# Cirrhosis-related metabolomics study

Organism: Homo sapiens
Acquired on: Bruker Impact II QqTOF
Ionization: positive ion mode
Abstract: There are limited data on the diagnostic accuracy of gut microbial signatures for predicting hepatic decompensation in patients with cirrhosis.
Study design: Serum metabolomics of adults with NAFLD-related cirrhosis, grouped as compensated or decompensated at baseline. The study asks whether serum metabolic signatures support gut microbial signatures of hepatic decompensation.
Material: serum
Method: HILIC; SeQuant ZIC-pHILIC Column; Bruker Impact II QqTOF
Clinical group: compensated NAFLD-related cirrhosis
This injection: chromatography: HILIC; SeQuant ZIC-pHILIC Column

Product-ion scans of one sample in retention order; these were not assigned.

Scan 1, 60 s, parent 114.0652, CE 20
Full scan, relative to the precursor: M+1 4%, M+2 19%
[
[70.065, 96]
[114.066, 100]
]

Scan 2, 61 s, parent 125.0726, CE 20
[
[84.045, 76]
[125.071, 100]
]

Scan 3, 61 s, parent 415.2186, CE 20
[
[119.086, 100]
]

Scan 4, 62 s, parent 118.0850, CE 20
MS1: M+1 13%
[
[72.081, 100]
]

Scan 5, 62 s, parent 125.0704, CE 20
[
[84.044, 59]
[125.071, 100]
]

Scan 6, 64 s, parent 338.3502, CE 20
[
[69.071, 99]
[90.055, 100]
]

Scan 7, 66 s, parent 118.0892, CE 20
[
[70.065, 17]
[72.081, 100]
]

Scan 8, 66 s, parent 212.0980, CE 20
[
[212.094, 100]
]

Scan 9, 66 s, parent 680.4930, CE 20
[
[607.396, 19]
[608.396, 9]
[663.459, 100]
[664.456, 56]
[665.463, 13]
]

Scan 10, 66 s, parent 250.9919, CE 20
[
[196.965, 75]
[223.976, 100]
[241.987, 82]
]

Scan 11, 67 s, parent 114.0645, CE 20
[
[70.065, 88]
[114.066, 100]
]

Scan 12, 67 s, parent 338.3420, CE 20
[
[90.055, 66]
[338.341, 100]
]

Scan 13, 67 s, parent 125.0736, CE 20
[
[84.044, 50]
[125.072, 100]
]

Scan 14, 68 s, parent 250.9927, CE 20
[
[196.966, 73]
[223.976, 100]
[241.987, 72]
]

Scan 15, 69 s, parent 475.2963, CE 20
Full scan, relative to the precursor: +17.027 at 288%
[
[363.170, 100]
[475.294, 78]
]

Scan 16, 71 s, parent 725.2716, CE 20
[
[363.173, 23]
[419.235, 50]
[475.296, 100]
[476.303, 35]
[725.282, 18]
]

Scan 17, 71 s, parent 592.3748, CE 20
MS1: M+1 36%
[
[114.066, 41]
[118.087, 100]
[592.379, 47]
]

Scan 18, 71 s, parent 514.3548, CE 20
[
[417.375, 100]
]

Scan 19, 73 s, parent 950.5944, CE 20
[
[419.236, 22]
[475.298, 100]
[476.305, 36]
[950.589, 19]
]

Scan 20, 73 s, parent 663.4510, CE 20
[
[607.395, 55]
[663.454, 100]
]

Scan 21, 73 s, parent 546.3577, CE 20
[
[449.387, 91]
[466.411, 79]
[511.343, 100]
]

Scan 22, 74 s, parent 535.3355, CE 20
[
[363.171, 32]
[419.232, 40]
[475.299, 100]
[476.298, 29]
]

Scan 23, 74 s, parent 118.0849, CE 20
[
[72.080, 100]
]

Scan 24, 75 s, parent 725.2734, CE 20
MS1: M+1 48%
[
[369.351, 52]
[419.235, 75]
[475.302, 100]
[642.517, 51]
]

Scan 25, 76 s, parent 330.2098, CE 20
[
[91.055, 100]
]

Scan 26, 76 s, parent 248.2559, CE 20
[
[223.976, 100]
]

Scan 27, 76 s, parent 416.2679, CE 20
[
[107.071, 84]
[119.085, 71]
[319.284, 100]
]

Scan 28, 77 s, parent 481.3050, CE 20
[
[369.353, 68]
[463.288, 100]
]

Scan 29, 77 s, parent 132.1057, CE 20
[
[86.097, 100]
]

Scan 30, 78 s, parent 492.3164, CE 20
[
[307.109, 9]
[363.173, 69]
[364.175, 15]
[419.234, 51]
[420.239, 12]
[421.242, 2]
[475.298, 100]
[476.301, 30]
[477.303, 5]
]

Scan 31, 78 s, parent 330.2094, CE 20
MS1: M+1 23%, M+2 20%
[
[91.054, 100]
]

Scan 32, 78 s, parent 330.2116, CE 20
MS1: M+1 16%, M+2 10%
[
[91.054, 100]
]

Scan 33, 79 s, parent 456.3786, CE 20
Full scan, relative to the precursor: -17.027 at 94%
[
[191.179, 50]
[203.179, 71]
[439.358, 100]
[440.360, 50]
]

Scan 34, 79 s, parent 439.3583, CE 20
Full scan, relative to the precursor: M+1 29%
[
[191.180, 100]
]

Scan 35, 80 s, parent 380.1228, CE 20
[
[363.175, 100]
]

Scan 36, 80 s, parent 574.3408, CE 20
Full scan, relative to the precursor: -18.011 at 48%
[
[496.420, 100]
]

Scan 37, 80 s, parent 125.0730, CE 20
[
[125.073, 100]
]

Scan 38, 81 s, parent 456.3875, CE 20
[
[191.178, 36]
[203.177, 38]
[249.183, 31]
[361.334, 36]
[439.358, 100]
[440.361, 48]
]

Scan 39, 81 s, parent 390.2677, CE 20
[
[126.022, 100]
]

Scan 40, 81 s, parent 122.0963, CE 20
[
[122.097, 100]
]

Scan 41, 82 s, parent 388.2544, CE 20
[
[126.022, 100]
]

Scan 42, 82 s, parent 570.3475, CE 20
[
[455.354, 100]
]

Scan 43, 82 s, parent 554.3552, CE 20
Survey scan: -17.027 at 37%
[
[439.357, 100]
]

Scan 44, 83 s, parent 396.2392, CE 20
[
[97.102, 100]
]

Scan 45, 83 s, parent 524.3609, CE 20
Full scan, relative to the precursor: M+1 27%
[
[263.237, 46]
[281.246, 45]
[363.220, 100]
]

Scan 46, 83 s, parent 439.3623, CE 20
[
[439.358, 100]
]

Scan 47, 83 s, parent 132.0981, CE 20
[
[86.097, 100]
]

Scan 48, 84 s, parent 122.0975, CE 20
[
[122.096, 100]
]

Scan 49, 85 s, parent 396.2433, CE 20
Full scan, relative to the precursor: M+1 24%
[
[83.086, 100]
[97.101, 75]
[245.225, 45]
[263.234, 76]
[281.246, 57]
[298.273, 83]
]

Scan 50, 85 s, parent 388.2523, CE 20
[
[126.023, 100]
]

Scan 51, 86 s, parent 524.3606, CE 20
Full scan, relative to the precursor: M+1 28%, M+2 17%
[
[281.246, 49]
[363.220, 100]
]

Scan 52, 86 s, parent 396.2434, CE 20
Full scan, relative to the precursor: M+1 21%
[
[69.069, 42]
[83.086, 65]
[97.101, 88]
[109.101, 37]
[111.117, 51]
[125.133, 32]
[263.234, 79]
[281.245, 47]
[298.275, 100]
]

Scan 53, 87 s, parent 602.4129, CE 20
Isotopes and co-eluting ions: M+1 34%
[
[602.406, 100]
]

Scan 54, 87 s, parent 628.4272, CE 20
[
[610.417, 100]
]

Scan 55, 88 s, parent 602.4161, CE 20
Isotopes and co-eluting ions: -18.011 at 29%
[
[584.395, 80]
[600.395, 100]
]

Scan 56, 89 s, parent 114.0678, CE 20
[
[70.065, 100]
]

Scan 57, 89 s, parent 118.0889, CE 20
[
[72.081, 100]
]

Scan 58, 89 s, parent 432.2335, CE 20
[
[119.086, 100]
[135.081, 44]
[155.009, 33]
[263.237, 26]
[415.212, 42]
]

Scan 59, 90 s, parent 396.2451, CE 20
[
[69.070, 44]
[83.086, 40]
[95.086, 42]
[97.101, 55]
[109.101, 31]
[111.117, 60]
[125.133, 36]
[245.228, 29]
[263.237, 75]
[281.248, 66]
[298.272, 100]
[299.277, 33]
]

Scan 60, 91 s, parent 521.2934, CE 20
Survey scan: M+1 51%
[
[363.218, 100]
[521.288, 92]
]

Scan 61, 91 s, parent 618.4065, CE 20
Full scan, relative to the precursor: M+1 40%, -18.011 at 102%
[
[600.397, 80]
[618.406, 100]
]

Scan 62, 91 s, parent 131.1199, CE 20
[
[86.096, 100]
]

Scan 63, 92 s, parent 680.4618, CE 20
[
[607.386, 15]
[663.456, 100]
[664.458, 43]
[666.471, 14]
]

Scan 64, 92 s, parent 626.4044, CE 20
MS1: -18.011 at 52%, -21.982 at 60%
[
[608.396, 90]
[610.409, 100]
]

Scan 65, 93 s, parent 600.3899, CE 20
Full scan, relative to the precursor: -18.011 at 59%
[
[126.022, 100]
[600.390, 59]
]

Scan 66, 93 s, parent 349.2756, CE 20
[
[349.274, 100]
]

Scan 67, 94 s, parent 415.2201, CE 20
[
[119.087, 100]
]

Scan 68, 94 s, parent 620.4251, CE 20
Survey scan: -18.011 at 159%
[
[298.274, 95]
[396.242, 100]
[618.405, 91]
]

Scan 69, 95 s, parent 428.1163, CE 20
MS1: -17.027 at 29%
[
[119.086, 11]
[206.048, 100]
[207.051, 10]
[223.075, 55]
]

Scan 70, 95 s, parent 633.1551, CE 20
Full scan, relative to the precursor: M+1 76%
[
[206.047, 70]
[223.074, 100]
[411.088, 14]
[428.117, 19]
]

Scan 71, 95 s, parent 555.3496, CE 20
[
[554.351, 100]
]

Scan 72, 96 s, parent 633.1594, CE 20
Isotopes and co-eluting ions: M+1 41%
[
[206.047, 43]
[223.075, 100]
[224.078, 10]
[411.090, 9]
[428.114, 12]
]

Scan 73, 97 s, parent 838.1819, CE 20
[
[206.048, 18]
[223.074, 100]
[224.075, 11]
[411.088, 20]
[428.118, 95]
[429.118, 18]
[430.118, 8]
[633.156, 17]
]

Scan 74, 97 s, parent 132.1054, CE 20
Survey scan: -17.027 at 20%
[
[86.097, 100]
]

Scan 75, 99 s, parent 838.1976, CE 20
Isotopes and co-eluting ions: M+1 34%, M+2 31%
[
[206.045, 17]
[223.074, 100]
[224.076, 10]
[411.090, 15]
[428.117, 100]
[429.119, 17]
[430.117, 9]
[633.153, 16]
]

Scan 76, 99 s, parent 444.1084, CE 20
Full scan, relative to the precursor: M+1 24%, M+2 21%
[
[222.043, 100]
[239.070, 47]
]

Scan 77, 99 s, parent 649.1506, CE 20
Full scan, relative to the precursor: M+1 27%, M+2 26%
[
[206.048, 67]
[222.043, 63]
[223.074, 98]
[239.069, 100]
]

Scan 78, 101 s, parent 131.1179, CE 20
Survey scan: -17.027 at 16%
[
[86.096, 100]
[89.072, 38]
]

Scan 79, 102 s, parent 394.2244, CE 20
[
[95.086, 52]
[277.217, 71]
[279.231, 84]
[359.188, 100]
]

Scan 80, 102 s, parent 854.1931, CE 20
[
[223.074, 85]
[239.069, 100]
[428.119, 49]
[444.109, 78]
]

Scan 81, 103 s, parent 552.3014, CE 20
[
[551.303, 100]
[552.309, 35]
]

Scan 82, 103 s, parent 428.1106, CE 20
[
[206.048, 100]
[207.050, 10]
[208.044, 6]
[223.075, 59]
]

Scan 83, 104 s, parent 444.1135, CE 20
[
[222.043, 100]
[239.070, 43]
]

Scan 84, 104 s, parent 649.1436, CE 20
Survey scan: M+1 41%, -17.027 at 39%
[
[206.049, 67]
[222.042, 79]
[223.075, 85]
[239.070, 100]
[444.110, 18]
]

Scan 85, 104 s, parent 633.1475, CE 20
[
[206.048, 58]
[223.074, 100]
[224.077, 8]
[428.114, 9]
]

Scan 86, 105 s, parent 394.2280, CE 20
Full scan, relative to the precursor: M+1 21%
[
[67.054, 26]
[81.070, 27]
[95.085, 31]
[109.101, 31]
[135.116, 22]
[277.215, 58]
[279.233, 91]
[295.226, 21]
[359.190, 100]
[360.191, 23]
[376.262, 32]
]

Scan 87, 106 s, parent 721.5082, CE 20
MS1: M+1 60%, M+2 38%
[
[607.394, 15]
[663.453, 100]
[664.458, 55]
[721.503, 64]
]

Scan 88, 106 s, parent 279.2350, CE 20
[
[81.069, 100]
]

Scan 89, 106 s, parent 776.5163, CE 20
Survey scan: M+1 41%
[
[114.066, 93]
[229.141, 24]
[315.217, 27]
[371.100, 33]
[485.311, 32]
[683.442, 16]
[741.481, 69]
[742.484, 29]
[776.514, 100]
]

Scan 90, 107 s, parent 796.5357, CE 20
[
[698.559, 100]
[699.550, 45]
]

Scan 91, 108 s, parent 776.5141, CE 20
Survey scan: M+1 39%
[
[114.067, 29]
[229.143, 19]
[315.217, 22]
[371.102, 38]
[372.106, 12]
[427.272, 13]
[445.123, 10]
[485.311, 30]
[486.315, 10]
[513.343, 14]
[741.482, 75]
[742.480, 29]
[759.501, 11]
[776.518, 100]
]
